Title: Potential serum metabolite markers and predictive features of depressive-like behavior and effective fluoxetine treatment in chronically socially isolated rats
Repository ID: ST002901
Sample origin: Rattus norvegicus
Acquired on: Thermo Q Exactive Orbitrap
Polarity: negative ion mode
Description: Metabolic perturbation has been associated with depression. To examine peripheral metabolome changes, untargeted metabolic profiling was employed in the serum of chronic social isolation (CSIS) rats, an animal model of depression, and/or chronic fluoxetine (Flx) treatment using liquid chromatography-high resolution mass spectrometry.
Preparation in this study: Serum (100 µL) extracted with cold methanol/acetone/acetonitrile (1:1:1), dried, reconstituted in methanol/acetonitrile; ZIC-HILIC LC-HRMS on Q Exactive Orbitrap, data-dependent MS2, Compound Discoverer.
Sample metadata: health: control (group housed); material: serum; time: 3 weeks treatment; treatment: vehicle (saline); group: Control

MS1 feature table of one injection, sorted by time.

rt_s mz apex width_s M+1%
482 466.294 7.0e5 13 26
482 266.088 5.9e5 10 9
485 452.279 1.4e7 10 23
485 274.003 2.8e6 13 9
485 571.289 1.9e6 13 28
485 256.060 9.1e5 10 -
488 215.033 5.9e5 14 -
488 171.115 5.7e5 10 -
488 103.041 5.6e5 14 -
495 854.592 2.3e6 14 51
495 852.576 7.7e5 14 52
495 850.561 7.1e5 14 54
499 826.562 3.6e6 10 47
502 830.592 2.1e6 13 47
502 544.268 8.9e5 17 27
505 164.073 1.2e7 13 10
505 802.562 8.6e6 13 48
505 174.100 1.8e6 13 -
505 313.057 7.6e5 13 -
509 194.104 7.9e6 13 8
509 818.556 1.1e6 10 45
509 778.561 1.0e6 16 44
512 269.088 1.5e6 13 9
515 215.033 4.0e6 10 6
515 105.020 2.7e6 23 4
515 149.047 1.5e6 23 5
515 242.052 1.1e6 13 -
515 119.036 9.6e5 36 4
515 71.014 8.3e5 19 2
515 155.011 7.6e5 23 -
515 161.047 6.3e5 19 6
515 103.041 6.0e5 23 6
518 157.038 7.0e7 10 4
518 89.025 4.6e7 63 0
518 114.032 7.2e6 10 -
518 135.031 4.5e6 23 4
518 130.089 2.8e6 10 6
518 97.005 2.1e6 10 -
518 61.988 1.9e6 13 -
518 87.009 1.7e6 63 -
518 193.014 1.1e6 10 -
518 158.035 9.3e5 10 -
522 90.028 1.6e6 53 -
522 91.004 1.3e6 67 -
525 272.089 2.8e7 13 -
525 226.084 1.3e7 13 -
525 112.987 9.3e5 43 -
532 130.089 1.8e6 17 -
532 857.676 5.8e5 13 51
535 167.022 6.1e7 10 6
535 747.566 9.0e6 10 45
535 745.551 1.3e6 10 -
535 92.035 7.5e5 76 -
538 203.083 4.4e7 13 12
538 224.024 8.5e6 10 -
538 256.094 4.7e6 10 -
538 170.998 2.0e6 13 -
538 124.009 1.9e6 10 -
538 516.267 1.9e6 13 -
538 302.099 1.8e6 10 -
538 201.125 1.6e6 10 -
538 300.039 6.0e5 20 -
542 253.119 8.2e5 10 -
545 588.332 2.7e7 13 31
545 612.331 2.7e6 13 -
545 614.347 1.9e6 13 34
545 528.309 9.8e5 13 -
545 616.363 8.5e5 10 -
545 594.378 7.9e5 13 -
545 582.378 5.8e5 13 -
548 568.363 4.0e7 13 30
548 566.347 1.3e7 13 30
548 181.073 4.3e6 10 6
548 554.346 1.8e6 17 27
548 508.340 1.7e6 13 24
548 227.078 8.4e5 20 -
548 592.362 7.3e5 10 -
552 564.331 2.8e7 17 29
552 60.039 3.3e6 13 -
552 62.705 1.5e6 13 -
552 504.309 1.4e6 13 33
552 87.009 1.3e6 13 -
555 540.331 6.3e7 17 28
555 480.310 5.3e6 13 25
555 148.045 2.8e6 13 -
555 538.315 2.3e6 13 28
555 526.315 1.6e6 13 27
555 91.004 1.6e6 59 -
558 530.302 2.2e7 13 25
558 554.302 3.5e6 17 29
558 512.299 1.5e6 10 24
558 528.286 1.2e6 13 31
561 197.809 9.0e6 17 2
561 195.812 7.1e6 17 2
561 217.048 4.7e6 10 -
561 502.271 3.2e6 13 -
561 219.046 1.4e6 10 -
561 558.333 1.4e6 20 25
561 201.803 7.8e5 17 -
561 710.366 6.4e5 16 41
565 516.322 2.6e6 13 -
565 497.076 2.0e6 13 20
565 269.125 1.1e6 10 -
565 248.034 8.1e5 13 -
565 257.819 6.1e5 20 -
568 278.055 4.6e6 13 -
568 113.026 2.0e6 10 10
571 215.034 5.1e8 20 7
571 225.062 6.0e7 16 8
571 179.057 4.7e7 16 7
571 71.014 5.6e6 16 3
571 161.046 5.4e6 16 6
571 119.036 5.1e6 16 4
571 395.096 3.9e6 13 13
571 101.025 3.3e6 13 5
571 143.036 2.7e6 16 9
571 269.088 1.2e6 16 -
571 85.030 5.9e5 16 -
574 215.023 2.9e6 20 -
574 87.009 2.4e6 26 -
574 215.042 2.2e6 20 -
574 131.036 1.2e6 16 -
574 217.019 1.2e6 20 -
574 217.021 1.1e6 20 -
574 215.048 1.0e6 20 -
578 89.025 4.8e7 23 4
578 259.130 1.8e6 16 10
578 165.035 1.7e6 13 -
578 149.047 1.0e6 23 -
578 289.069 6.8e5 13 -
578 175.026 6.0e5 16 -
581 160.843 1.4e7 19 3
581 164.837 4.5e6 26 -
581 525.034 2.1e6 13 24
581 245.043 1.7e6 13 -
581 152.049 1.6e6 10 -
581 92.929 1.1e6 26 -
581 116.073 9.1e5 13 -
581 132.869 8.7e5 32 -
581 158.848 8.3e5 26 -
581 80.975 6.9e5 16 -
581 94.926 6.7e5 26 -
584 262.013 2.0e6 16 24
587 195.977 3.3e6 13 -
587 140.977 3.1e6 13 -
587 142.974 3.1e6 13 -
587 70.946 3.0e6 13 -
587 193.980 2.4e6 13 -
587 72.943 2.2e6 13 -
587 87.973 1.8e6 13 -
587 197.974 1.5e6 13 -
587 89.970 1.1e6 13 -
587 144.971 9.6e5 13 -
587 248.980 8.4e5 13 -
587 301.983 6.7e5 13 -
587 123.951 6.4e5 13 -
587 303.980 6.2e5 16 -
587 462.989 6.2e5 13 30
587 192.081 6.2e5 13 -
587 329.483 5.9e5 13 -
591 134.896 8.9e5 26 -
594 162.840 1.0e7 13 -
597 139.986 2.2e6 13 -
597 180.060 1.5e6 13 -
597 91.004 1.4e6 13 -
601 92.035 1.0e6 16 -
601 152.049 1.0e6 13 -
601 131.036 9.0e5 10 -
601 175.026 5.8e5 13 -
604 180.067 4.1e7 13 10
604 360.130 3.0e7 13 16
604 162.078 7.7e6 13 7
604 297.145 6.7e6 13 -
604 190.095 4.3e6 13 -
604 370.157 3.2e6 13 -
604 87.009 3.1e6 26 6
604 85.030 1.2e6 10 9
607 225.062 3.1e8 13 8
607 179.057 2.2e8 13 6
607 89.025 9.1e7 22 3
607 113.026 2.7e7 13 5
607 71.014 2.6e7 10 4
607 161.047 2.5e7 13 8
607 119.036 2.3e7 13 5
607 101.025 1.7e7 13 5
607 143.036 1.4e7 13 6
607 269.088 7.1e6 13 9
607 131.036 5.6e6 10 5
607 149.047 4.8e6 16 4
607 359.119 3.9e6 13 -
607 405.125 1.4e6 13 12
607 182.047 1.4e6 13 -
607 61.988 1.2e6 19 -
607 125.026 1.2e6 13 -
607 165.041 1.0e6 16 -
607 95.015 9.9e5 13 -
607 75.009 9.6e5 19 -
607 342.140 8.8e5 13 -
607 83.014 6.4e5 13 -
607 317.114 6.0e5 10 -
610 87.009 4.7e6 19 4
610 177.041 9.5e5 32 7
610 179.049 9.0e5 16 -
610 103.041 8.8e5 68 -
610 294.119 8.4e5 10 -
610 223.046 7.6e5 32 6
610 342.083 7.1e5 13 -
613 207.052 1.4e6 36 7
613 242.052 1.2e6 26 7
613 212.024 8.6e5 13 -
616 89.025 5.1e7 13 -
616 135.031 1.9e7 26 4
616 133.015 1.2e6 16 5
616 275.054 1.1e6 10 -
616 75.009 1.1e6 26 2
616 105.020 1.0e6 22 -
616 114.057 1.0e6 13 -
616 147.031 6.5e5 16 -
616 315.093 6.1e5 23 12
616 117.021 5.7e5 26 -
620 162.840 9.8e5 13 -
623 91.004 1.7e6 36 -
623 103.041 7.5e5 108 -
626 231.932 1.6e6 26 -
626 90.028 1.5e6 59 -
630 134.896 1.7e6 13 -
630 243.968 1.2e6 13 -
630 144.925 1.1e6 13 -
630 116.930 1.1e6 17 -
630 289.973 8.0e5 13 -
633 100.935 1.7e6 13 -
633 115.922 1.1e6 13 -
636 89.025 3.6e7 23 -
636 190.929 6.7e5 13 -
646 206.104 2.6e6 13 8
646 457.987 8.0e5 13 -
646 290.065 6.7e5 13 -
646 146.083 6.7e5 13 7
646 541.948 5.8e5 10 -
649 128.961 9.4e7 16 2
649 296.882 1.5e7 16 4
649 380.844 1.4e7 13 5
649 464.805 9.8e6 13 6
649 548.766 7.9e6 13 7
649 212.922 7.3e6 16 3
649 632.728 4.5e6 13 10
649 716.690 3.0e6 13 20
649 800.651 2.0e6 13 -
649 802.650 1.4e6 13 -
649 172.987 1.1e6 16 5
649 552.762 5.8e5 13 -
659 187.110 6.8e5 13 -
666 75.009 6.4e5 29 -
669 91.004 2.3e6 33 -
669 286.978 6.3e5 13 -
672 124.009 1.6e8 13 2
672 89.025 3.8e7 13 -
672 249.022 8.4e6 10 -
672 130.052 3.1e6 10 5
672 87.009 1.4e6 20 -
672 125.008 1.2e6 13 -
672 271.004 1.2e6 13 -
672 191.996 6.8e5 16 -
672 125.006 6.1e5 13 -
675 135.031 1.6e7 13 4
675 165.041 2.9e6 13 -
675 217.120 1.7e6 10 -
675 149.047 9.5e5 13 -
675 387.114 8.4e5 13 -
675 61.988 6.1e5 13 -
679 118.052 1.2e8 13 5
679 89.025 4.4e7 26 -
679 123.063 5.6e6 13 -
679 87.009 1.6e6 26 -
682 130.063 1.4e7 10 -
682 186.039 6.6e6 13 6
682 173.094 6.4e6 13 8
685 198.050 1.3e7 13 -
685 88.041 6.1e6 13 -
685 241.081 1.1e6 13 -
688 157.013 2.2e6 36 6
688 112.990 1.2e6 33 -
688 602.913 1.0e6 26 -
692 112.987 1.9e8 36 2
692 316.948 5.2e7 29 6
692 248.961 4.6e7 33 5
692 384.936 4.2e7 29 7
692 452.923 3.8e7 26 8
692 180.974 3.3e7 33 3
692 520.910 3.2e7 26 9
692 588.898 2.9e7 26 10
692 656.886 2.3e7 26 10
692 622.892 5.5e6 23 10
692 860.848 3.9e6 20 15
692 826.854 2.4e6 20 17
692 691.381 1.6e6 23 18
692 759.369 1.4e6 20 56
692 87.009 1.3e6 23 -
692 793.362 1.3e6 23 120
692 466.938 8.2e5 26 10
692 827.356 7.6e5 20 53
692 861.350 6.5e5 20 92
695 724.873 1.7e7 23 12
695 792.861 1.1e7 23 14
695 690.879 6.3e6 20 11
695 758.867 5.6e6 20 14
695 725.375 1.6e6 20 123
695 657.387 1.4e6 26 10
695 623.393 1.2e6 20 47
695 731.881 5.8e5 20 -
698 72.990 8.1e5 13 -
698 534.925 8.0e5 26 -
698 670.901 6.1e5 23 11
698 80.544 6.1e5 20 -
698 697.887 5.9e5 20 12
698 398.951 5.8e5 29 -
702 304.003 2.4e6 10 -
702 371.990 1.9e6 10 -
702 439.978 1.6e6 10 -
702 507.965 1.3e6 10 -
702 575.953 1.2e6 10 -
702 112.983 1.1e6 20 -
702 711.928 9.8e5 10 -
702 718.401 7.3e5 10 -
702 779.915 6.4e5 10 -
702 650.413 5.7e5 10 -
705 146.047 4.4e6 13 -
705 236.016 3.5e6 10 7
705 168.029 1.9e6 10 -
705 214.034 1.4e6 10 -
705 643.940 1.1e6 10 -
711 91.004 1.9e6 23 -
715 225.062 4.0e6 16 7
715 87.009 1.4e6 20 -
715 620.974 1.2e6 10 -
718 281.037 1.1e7 10 7
718 349.024 8.1e6 13 9
718 417.011 4.5e6 13 -
718 449.088 4.4e6 10 -
718 517.075 2.7e6 10 -
718 484.999 2.5e6 13 -
718 552.986 1.3e6 10 -
718 161.047 7.8e5 76 -
721 145.063 2.0e8 13 6
721 213.050 4.0e7 13 7
721 89.025 3.6e7 20 3
721 313.113 2.5e7 13 -
721 127.053 1.4e7 13 6
721 128.037 8.2e6 13 6
721 381.100 7.6e6 10 -
721 91.004 2.0e6 20 -
721 257.076 1.0e6 13 -
721 101.025 5.9e5 72 -
724 164.040 2.8e6 13 -
724 232.026 7.8e5 13 -
728 190.929 8.7e5 13 -
731 89.025 3.6e7 23 3
731 131.047 1.9e7 10 4
731 74.025 2.0e6 10 -
731 258.070 1.8e6 10 -
731 113.037 1.7e6 10 -
731 199.034 1.5e6 13 -
731 87.009 1.3e6 27 -
731 193.036 5.7e5 23 6
734 104.036 4.4e7 13 4
734 172.024 4.4e6 16 4
734 231.060 3.7e6 13 -
734 135.031 2.0e6 16 4
734 108.044 1.7e6 13 -
734 188.105 1.4e6 13 -
734 148.063 7.5e5 13 -
741 132.031 1.8e6 13 -
761 203.068 1.2e6 13 7
761 103.041 6.4e5 46 -
764 131.084 4.6e7 13 6
764 89.025 3.9e7 33 3
764 174.089 3.9e7 13 7
764 349.184 3.9e6 10 -
764 91.004 2.6e6 20 -
764 195.052 2.0e6 16 6
764 242.076 1.9e6 13 8
764 87.009 1.5e6 26 -
764 371.166 1.1e6 10 -
764 165.041 1.1e6 16 6
764 92.035 9.1e5 60 -
774 91.004 1.7e6 26 -
781 214.049 1.1e6 13 -
784 89.025 3.3e7 17 -
784 274.105 1.7e6 13 10
784 103.041 6.3e5 23 -
798 89.025 3.2e7 24 3
801 253.050 1.3e6 13 -
814 112.987 2.9e6 179 -
821 89.025 3.3e7 20 -
828 103.041 6.2e5 212 -
838 89.025 3.4e7 27 3
838 302.101 1.0e7 17 10
838 242.080 3.5e6 17 7
838 91.004 2.0e6 33 -
838 92.035 9.8e5 67 -
